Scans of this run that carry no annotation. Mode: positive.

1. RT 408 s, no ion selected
-----
194.0000; 0.02
156.1000; 1.00
150.1000; 0.59
-----

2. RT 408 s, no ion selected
-----
208.0000; 0.01
194.0000; 0.02
156.1000; 1.00
150.1000; 0.64
-----

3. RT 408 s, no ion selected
-----
208.0000; 0.01
194.0000; 0.03
156.1000; 1.00
150.1000; 0.80
-----

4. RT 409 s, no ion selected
-----
208.0000; 0.02
194.0000; 0.03
156.1000; 1.00
150.1000; 0.89
-----

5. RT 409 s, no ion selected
-----
208.0000; 0.01
194.0000; 0.02
156.1000; 0.94
150.1000; 1.00
-----

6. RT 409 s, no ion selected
-----
194.0000; 0.02
156.1000; 0.85
150.1000; 1.00
-----

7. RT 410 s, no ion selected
-----
208.0000; 0.01
194.0000; 0.02
156.1000; 0.72
150.1000; 1.00
-----

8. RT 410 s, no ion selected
-----
194.0000; 0.04
156.1000; 0.75
150.1000; 1.00
-----

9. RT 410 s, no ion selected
-----
194.0000; 0.03
156.1000; 0.64
150.1000; 1.00
-----

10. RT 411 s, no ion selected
-----
208.0000; 0.01
194.0000; 0.03
156.1000; 0.61
150.1000; 1.00
-----

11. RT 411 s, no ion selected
-----
194.0000; 0.04
156.1000; 0.53
150.1000; 1.00
-----

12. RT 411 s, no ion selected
-----
194.0000; 0.03
156.1000; 0.48
150.1000; 1.00
-----

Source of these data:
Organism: Mus musculus
Instrument: Waters Xevo-TQ-S
Preparation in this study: Frozen liver (~25 mg) extracted with methanol:water:chloroform with 13C/15N amino acid internal standards; polar phase dried, reconstituted in tributylamine/acetic acid; ion-pair reversed-phase UPLC (HSS T3) on Xevo TQ-S.
Treatment: TCDD
Dose: 30.0 microgram per kilogram
Material: Liver
Method: ion-pair reversed phase LC-MS/MS, Xevo TQ-S
Time: 28 days
Study: Prj171 Mm TCDD RDDR-28D Male
